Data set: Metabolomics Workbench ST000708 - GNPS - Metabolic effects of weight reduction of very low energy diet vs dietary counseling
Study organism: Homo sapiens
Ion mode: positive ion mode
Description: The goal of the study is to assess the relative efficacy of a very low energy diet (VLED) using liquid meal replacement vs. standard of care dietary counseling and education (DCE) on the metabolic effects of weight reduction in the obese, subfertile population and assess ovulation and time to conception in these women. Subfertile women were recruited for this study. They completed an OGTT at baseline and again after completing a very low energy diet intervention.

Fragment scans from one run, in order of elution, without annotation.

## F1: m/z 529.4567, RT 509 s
m/z=139.123 intensity=1
m/z=147.044 intensity=8
m/z=165.053 intensity=14
m/z=203.105 intensity=4
m/z=219.171 intensity=2
m/z=221.117 intensity=15
m/z=235.173 intensity=3
m/z=259.168 intensity=21
m/z=277.182 intensity=5
m/z=469.286 intensity=2
m/z=473.403 intensity=6
m/z=529.460 intensity=100

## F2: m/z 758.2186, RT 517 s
m/z=147.065 intensity=2
m/z=207.031 intensity=2
m/z=221.083 intensity=4
m/z=266.998 intensity=1
m/z=281.050 intensity=19
m/z=295.102 intensity=1
m/z=326.965 intensity=2
m/z=341.016 intensity=9
m/z=355.068 intensity=6
m/z=415.035 intensity=6
m/z=429.087 intensity=9
m/z=503.105 intensity=14
m/z=758.217 intensity=100

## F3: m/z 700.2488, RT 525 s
m/z=207.032 intensity=8
m/z=209.032 intensity=4
m/z=221.082 intensity=15
m/z=222.085 intensity=6
m/z=223.082 intensity=8
m/z=281.049 intensity=8
m/z=282.049 intensity=3
m/z=283.050 intensity=5
m/z=295.101 intensity=9
m/z=296.102 intensity=5
m/z=297.098 intensity=7
m/z=369.119 intensity=11
m/z=370.121 intensity=6
m/z=371.119 intensity=11
m/z=580.533 intensity=8
m/z=602.518 intensity=5
m/z=683.224 intensity=6
m/z=700.251 intensity=100

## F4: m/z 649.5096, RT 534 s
m/z=88.113 intensity=15
m/z=530.467 intensity=7
m/z=562.399 intensity=100
m/z=614.601 intensity=56

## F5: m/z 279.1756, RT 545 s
m/z=98.976 intensity=100
m/z=149.023 intensity=21
m/z=158.994 intensity=16
m/z=159.033 intensity=69
m/z=201.046 intensity=10
m/z=219.054 intensity=18
m/z=219.090 intensity=15

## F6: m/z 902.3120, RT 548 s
m/z=88.115 intensity=30
m/z=603.520 intensity=32
m/z=735.711 intensity=2
m/z=780.419 intensity=6
m/z=782.027 intensity=8
m/z=803.830 intensity=8
m/z=815.271 intensity=4
m/z=842.461 intensity=4
m/z=842.483 intensity=10
m/z=842.509 intensity=4
m/z=902.311 intensity=100

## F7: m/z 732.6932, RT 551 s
m/z=88.113 intensity=14
m/z=547.333 intensity=2
m/z=732.695 intensity=100

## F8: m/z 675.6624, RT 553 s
m/z=360.351 intensity=75
m/z=640.626 intensity=100
m/z=658.636 intensity=4
m/z=675.663 intensity=26

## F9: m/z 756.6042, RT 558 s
m/z=337.240 intensity=22
m/z=397.292 intensity=3
m/z=696.582 intensity=37
m/z=756.602 intensity=100

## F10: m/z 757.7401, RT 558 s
m/z=83.086 intensity=2
m/z=100.112 intensity=23
m/z=337.239 intensity=11
m/z=338.242 intensity=7
m/z=397.293 intensity=2
m/z=696.584 intensity=2
m/z=697.586 intensity=28
m/z=755.327 intensity=1
m/z=757.738 intensity=100

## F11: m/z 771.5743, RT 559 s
m/z=352.215 intensity=17
m/z=360.347 intensity=4
m/z=430.287 intensity=1
m/z=431.284 intensity=13
m/z=473.282 intensity=2
m/z=640.622 intensity=16
m/z=711.556 intensity=28
m/z=753.549 intensity=3
m/z=753.573 intensity=7
m/z=771.581 intensity=100

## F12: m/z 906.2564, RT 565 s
m/z=207.031 intensity=1
m/z=221.083 intensity=4
m/z=266.998 intensity=1
m/z=281.050 intensity=4
m/z=295.102 intensity=1
m/z=341.015 intensity=6
m/z=355.068 intensity=13
m/z=415.034 intensity=1
m/z=429.087 intensity=19
m/z=503.106 intensity=2
m/z=889.229 intensity=2
m/z=906.254 intensity=100

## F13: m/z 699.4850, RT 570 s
m/z=184.073 intensity=3
m/z=429.240 intensity=2
m/z=579.532 intensity=20
m/z=601.514 intensity=21
m/z=699.492 intensity=100

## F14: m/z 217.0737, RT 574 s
m/z=54.988 intensity=8
m/z=98.976 intensity=100
m/z=115.954 intensity=5
m/z=155.067 intensity=5
m/z=157.017 intensity=38
m/z=158.011 intensity=18
m/z=175.986 intensity=8

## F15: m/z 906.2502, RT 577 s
m/z=207.031 intensity=1
m/z=221.083 intensity=3
m/z=267.000 intensity=1
m/z=281.051 intensity=3
m/z=295.102 intensity=1
m/z=341.017 intensity=5
m/z=355.068 intensity=10
m/z=415.035 intensity=1
m/z=429.086 intensity=16
m/z=503.106 intensity=1
m/z=577.118 intensity=1
m/z=889.223 intensity=1
m/z=906.250 intensity=100

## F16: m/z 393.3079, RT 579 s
m/z=71.088 intensity=5
m/z=149.023 intensity=100
m/z=150.026 intensity=91
m/z=151.028 intensity=58
m/z=167.034 intensity=10
m/z=168.036 intensity=10
m/z=169.038 intensity=8
m/z=272.940 intensity=10
m/z=280.162 intensity=7
m/z=281.165 intensity=10

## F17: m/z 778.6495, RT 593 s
m/z=193.016 intensity=4
m/z=221.047 intensity=19
m/z=461.292 intensity=6
m/z=473.328 intensity=29
m/z=725.607 intensity=10
m/z=743.617 intensity=100
m/z=761.631 intensity=8
m/z=778.657 intensity=69

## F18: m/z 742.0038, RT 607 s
m/z=577.852 intensity=29
m/z=659.927 intensity=12
m/z=742.006 intensity=100

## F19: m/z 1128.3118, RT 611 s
m/z=207.032 intensity=1
m/z=221.083 intensity=3
m/z=266.998 intensity=1
m/z=281.050 intensity=4
m/z=295.102 intensity=1
m/z=341.016 intensity=2
m/z=355.068 intensity=10
m/z=369.121 intensity=1
m/z=415.033 intensity=1
m/z=429.086 intensity=10
m/z=503.103 intensity=4
m/z=577.123 intensity=1
m/z=651.142 intensity=1
m/z=1111.281 intensity=3
m/z=1124.698 intensity=1
m/z=1128.308 intensity=100

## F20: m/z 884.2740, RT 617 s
m/z=578.818 intensity=3
m/z=579.820 intensity=23
m/z=580.828 intensity=20
m/z=581.831 intensity=8
m/z=582.839 intensity=1
m/z=610.870 intensity=1
m/z=611.876 intensity=12
m/z=612.884 intensity=11
m/z=613.888 intensity=4
m/z=884.280 intensity=100

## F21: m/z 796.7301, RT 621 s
m/z=495.436 intensity=7
m/z=523.469 intensity=61
m/z=537.485 intensity=12
m/z=551.499 intensity=32
m/z=579.533 intensity=4
m/z=796.731 intensity=100

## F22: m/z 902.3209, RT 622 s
m/z=596.852 intensity=5
m/z=597.860 intensity=56
m/z=598.862 intensity=4
m/z=613.886 intensity=30
m/z=902.318 intensity=100

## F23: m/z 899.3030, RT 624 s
m/z=593.832 intensity=2
m/z=593.843 intensity=1
m/z=594.840 intensity=16
m/z=595.851 intensity=22
m/z=596.856 intensity=11
m/z=597.849 intensity=3
m/z=597.889 intensity=1
m/z=598.853 intensity=2
m/z=609.872 intensity=3
m/z=610.866 intensity=11
m/z=611.881 intensity=10
m/z=612.887 intensity=6
m/z=613.885 intensity=2
m/z=613.907 intensity=1
m/z=839.412 intensity=1
m/z=899.296 intensity=100

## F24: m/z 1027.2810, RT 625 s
m/z=207.039 intensity=3
m/z=221.080 intensity=4
m/z=266.997 intensity=9
m/z=281.055 intensity=11
m/z=282.049 intensity=5
m/z=341.017 intensity=9
m/z=355.067 intensity=37
m/z=356.069 intensity=9
m/z=357.077 intensity=8
m/z=371.100 intensity=36
m/z=372.092 intensity=11
m/z=429.085 intensity=9
m/z=430.090 intensity=7
m/z=431.082 intensity=3
m/z=445.116 intensity=20
m/z=503.106 intensity=10
m/z=921.288 intensity=8
m/z=1027.293 intensity=100

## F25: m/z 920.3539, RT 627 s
m/z=613.889 intensity=21
m/z=614.892 intensity=47
m/z=615.895 intensity=52
m/z=616.899 intensity=3
m/z=920.347 intensity=100

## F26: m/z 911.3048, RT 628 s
m/z=605.839 intensity=1
m/z=606.842 intensity=20
m/z=607.849 intensity=25
m/z=608.857 intensity=22
m/z=609.863 intensity=18
m/z=610.868 intensity=14
m/z=611.873 intensity=10
m/z=612.880 intensity=6
m/z=613.885 intensity=2
m/z=911.301 intensity=100

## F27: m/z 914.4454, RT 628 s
m/z=608.856 intensity=11
m/z=609.863 intensity=89
m/z=610.870 intensity=100
m/z=611.875 intensity=80
m/z=612.882 intensity=49
m/z=613.887 intensity=21

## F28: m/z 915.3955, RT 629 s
m/z=609.863 intensity=15
m/z=610.869 intensity=96
m/z=611.876 intensity=100
m/z=612.882 intensity=72
m/z=613.888 intensity=32
m/z=614.893 intensity=5

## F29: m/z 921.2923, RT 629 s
m/z=611.874 intensity=1
m/z=612.883 intensity=1
m/z=613.887 intensity=3
m/z=614.890 intensity=8
m/z=615.893 intensity=13
m/z=616.896 intensity=11
m/z=632.856 intensity=1
m/z=633.853 intensity=1
m/z=921.293 intensity=100

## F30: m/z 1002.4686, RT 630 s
m/z=100.114 intensity=5
m/z=102.128 intensity=74
m/z=917.257 intensity=5
m/z=920.281 intensity=100
m/z=999.213 intensity=7

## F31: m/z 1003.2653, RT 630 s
m/z=102.130 intensity=8
m/z=918.276 intensity=12
m/z=921.289 intensity=100

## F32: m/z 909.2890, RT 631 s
m/z=430.085 intensity=1
m/z=431.082 intensity=2
m/z=579.550 intensity=1
m/z=603.828 intensity=1
m/z=604.830 intensity=12
m/z=605.842 intensity=13
m/z=606.841 intensity=12
m/z=607.854 intensity=9
m/z=607.923 intensity=2
m/z=608.858 intensity=10
m/z=609.862 intensity=9
m/z=610.867 intensity=6
m/z=611.876 intensity=5
m/z=612.888 intensity=2
m/z=613.879 intensity=1
m/z=613.899 intensity=1
m/z=906.376 intensity=1
m/z=909.294 intensity=100

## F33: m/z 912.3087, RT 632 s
m/z=606.847 intensity=2
m/z=607.851 intensity=17
m/z=608.859 intensity=20
m/z=609.863 intensity=18
m/z=610.871 intensity=13
m/z=611.875 intensity=10
m/z=612.884 intensity=6
m/z=613.890 intensity=2
m/z=912.310 intensity=100

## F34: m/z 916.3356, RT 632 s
m/z=610.871 intensity=4
m/z=611.876 intensity=43
m/z=612.882 intensity=40
m/z=613.888 intensity=14
m/z=916.335 intensity=100

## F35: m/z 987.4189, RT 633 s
m/z=88.113 intensity=10
m/z=613.880 intensity=1
m/z=613.903 intensity=6
m/z=803.755 intensity=2
m/z=921.265 intensity=1
m/z=987.418 intensity=100

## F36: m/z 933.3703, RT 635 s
m/z=611.879 intensity=1
m/z=612.882 intensity=16
m/z=613.888 intensity=10
m/z=627.902 intensity=3
m/z=628.908 intensity=36
m/z=629.917 intensity=18
m/z=630.918 intensity=2
m/z=933.367 intensity=100

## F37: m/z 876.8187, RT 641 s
m/z=575.499 intensity=9
m/z=577.516 intensity=100
m/z=579.529 intensity=6
m/z=603.531 intensity=61
m/z=605.547 intensity=7

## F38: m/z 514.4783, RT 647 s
m/z=88.114 intensity=78
m/z=116.139 intensity=7
m/z=175.130 intensity=5
m/z=413.264 intensity=100
m/z=514.484 intensity=54

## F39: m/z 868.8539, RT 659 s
m/z=579.533 intensity=28
m/z=580.536 intensity=89
m/z=581.540 intensity=100

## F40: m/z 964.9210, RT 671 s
m/z=88.113 intensity=13
m/z=291.236 intensity=1
m/z=655.479 intensity=1
m/z=656.505 intensity=4
m/z=899.786 intensity=2
m/z=899.817 intensity=2
m/z=929.799 intensity=1
m/z=947.814 intensity=1
m/z=964.925 intensity=100

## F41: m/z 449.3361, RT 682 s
m/z=59.063 intensity=46
m/z=389.039 intensity=2
m/z=449.341 intensity=100

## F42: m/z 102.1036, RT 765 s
m/z=58.068 intensity=17
m/z=60.047 intensity=100
m/z=60.084 intensity=43
m/z=74.098 intensity=11

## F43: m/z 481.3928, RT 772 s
m/z=88.113 intensity=48
m/z=89.116 intensity=21
m/z=90.123 intensity=4
m/z=256.960 intensity=6
m/z=256.998 intensity=22
m/z=300.996 intensity=3
m/z=413.265 intensity=35
m/z=415.276 intensity=8
m/z=481.399 intensity=100

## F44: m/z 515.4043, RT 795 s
m/z=55.021 intensity=5
m/z=88.114 intensity=9
m/z=102.128 intensity=4
m/z=115.024 intensity=1
m/z=143.017 intensity=26
m/z=161.022 intensity=3
m/z=329.212 intensity=29
m/z=413.266 intensity=9
m/z=414.267 intensity=11
m/z=437.213 intensity=14
m/z=455.221 intensity=25
m/z=515.411 intensity=100

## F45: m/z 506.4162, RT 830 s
m/z=88.112 intensity=22
m/z=102.130 intensity=5
m/z=116.143 intensity=100
m/z=506.419 intensity=38

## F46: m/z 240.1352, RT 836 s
m/z=84.082 intensity=3
m/z=85.041 intensity=39
m/z=127.086 intensity=71
m/z=149.024 intensity=9
m/z=157.973 intensity=4
m/z=177.056 intensity=5
m/z=180.979 intensity=40
m/z=198.088 intensity=9
m/z=198.125 intensity=3
m/z=223.123 intensity=3
m/z=240.134 intensity=100

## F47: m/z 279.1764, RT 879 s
m/z=98.976 intensity=100
m/z=149.023 intensity=21
m/z=158.995 intensity=16
m/z=159.033 intensity=69
m/z=201.046 intensity=9
m/z=219.054 intensity=19
m/z=219.089 intensity=16

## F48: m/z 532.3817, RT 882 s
m/z=143.016 intensity=28
m/z=277.213 intensity=4
m/z=329.214 intensity=32
m/z=403.233 intensity=9
m/z=515.354 intensity=22
m/z=515.411 intensity=100
m/z=532.384 intensity=70

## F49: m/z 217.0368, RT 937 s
m/z=54.988 intensity=8
m/z=98.976 intensity=100
m/z=115.964 intensity=4
m/z=133.972 intensity=5
m/z=156.979 intensity=5
m/z=157.016 intensity=42
m/z=158.012 intensity=28
m/z=175.986 intensity=7

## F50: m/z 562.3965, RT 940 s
m/z=88.113 intensity=28
m/z=413.268 intensity=2
m/z=562.398 intensity=100

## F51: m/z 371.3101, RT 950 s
m/z=59.064 intensity=19
m/z=73.048 intensity=7
m/z=88.115 intensity=16
m/z=101.059 intensity=10
m/z=102.127 intensity=10
m/z=111.045 intensity=21
m/z=129.054 intensity=57
m/z=147.066 intensity=13
m/z=241.185 intensity=8
m/z=250.975 intensity=11
m/z=259.186 intensity=31
m/z=266.993 intensity=25
m/z=288.997 intensity=9
m/z=311.043 intensity=10
m/z=354.343 intensity=17
m/z=354.365 intensity=8
m/z=355.066 intensity=33
m/z=371.314 intensity=100

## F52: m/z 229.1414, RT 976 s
m/z=55.057 intensity=16
m/z=64.981 intensity=28
m/z=111.043 intensity=13
m/z=126.935 intensity=12
m/z=127.085 intensity=14
m/z=127.956 intensity=70
m/z=128.957 intensity=51
m/z=129.052 intensity=8
m/z=168.978 intensity=28
m/z=169.089 intensity=25
m/z=169.968 intensity=28
m/z=170.967 intensity=100
m/z=187.109 intensity=13
m/z=187.150 intensity=24
m/z=187.990 intensity=35
m/z=188.005 intensity=22
m/z=211.138 intensity=10
m/z=212.174 intensity=10

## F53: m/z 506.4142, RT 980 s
m/z=88.114 intensity=30
m/z=102.129 intensity=4
m/z=116.144 intensity=100
m/z=506.421 intensity=51

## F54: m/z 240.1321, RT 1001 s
m/z=85.041 intensity=32
m/z=127.087 intensity=55
m/z=149.023 intensity=9
m/z=157.972 intensity=4
m/z=164.079 intensity=3
m/z=180.978 intensity=39
m/z=198.090 intensity=7
m/z=198.952 intensity=3
m/z=223.110 intensity=6
m/z=240.134 intensity=100

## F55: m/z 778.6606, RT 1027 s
m/z=221.047 intensity=19
m/z=461.293 intensity=6
m/z=473.329 intensity=31
m/z=725.610 intensity=11
m/z=743.617 intensity=100
m/z=761.629 intensity=11
m/z=778.655 intensity=68

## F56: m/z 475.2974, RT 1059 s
m/z=251.046 intensity=20
m/z=256.961 intensity=22
m/z=295.195 intensity=20
m/z=305.046 intensity=16
m/z=307.106 intensity=21
m/z=307.129 intensity=2
m/z=355.066 intensity=6
m/z=355.213 intensity=3
m/z=355.231 intensity=3
m/z=363.169 intensity=56
m/z=387.034 intensity=3
m/z=414.949 intensity=4
m/z=414.966 intensity=12
m/z=415.141 intensity=35
m/z=415.271 intensity=24
m/z=419.235 intensity=32
m/z=475.293 intensity=100

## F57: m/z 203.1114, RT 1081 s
m/z=82.999 intensity=100
m/z=84.998 intensity=5
m/z=101.008 intensity=60
m/z=101.972 intensity=4
m/z=143.018 intensity=9
m/z=143.055 intensity=83
m/z=203.112 intensity=26

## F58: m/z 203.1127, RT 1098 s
m/z=82.999 intensity=100
m/z=101.009 intensity=61
m/z=101.950 intensity=4
m/z=102.093 intensity=5
m/z=143.019 intensity=20
m/z=143.055 intensity=75
m/z=203.113 intensity=21

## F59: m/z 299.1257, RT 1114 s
m/z=96.951 intensity=19
m/z=130.938 intensity=86
m/z=153.011 intensity=11
m/z=180.984 intensity=7
m/z=187.001 intensity=100
m/z=198.076 intensity=4
m/z=210.864 intensity=7
m/z=216.950 intensity=14
m/z=236.936 intensity=5
m/z=238.876 intensity=5
m/z=238.941 intensity=15
m/z=243.066 intensity=42
m/z=280.941 intensity=5
m/z=299.126 intensity=68

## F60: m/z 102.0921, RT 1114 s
m/z=60.047 intensity=100
m/z=60.084 intensity=12
m/z=102.093 intensity=78

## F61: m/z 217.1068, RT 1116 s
m/z=54.988 intensity=8
m/z=98.976 intensity=100
m/z=114.917 intensity=17
m/z=156.932 intensity=5
m/z=157.017 intensity=45
m/z=159.027 intensity=4
m/z=174.938 intensity=6
m/z=217.110 intensity=18
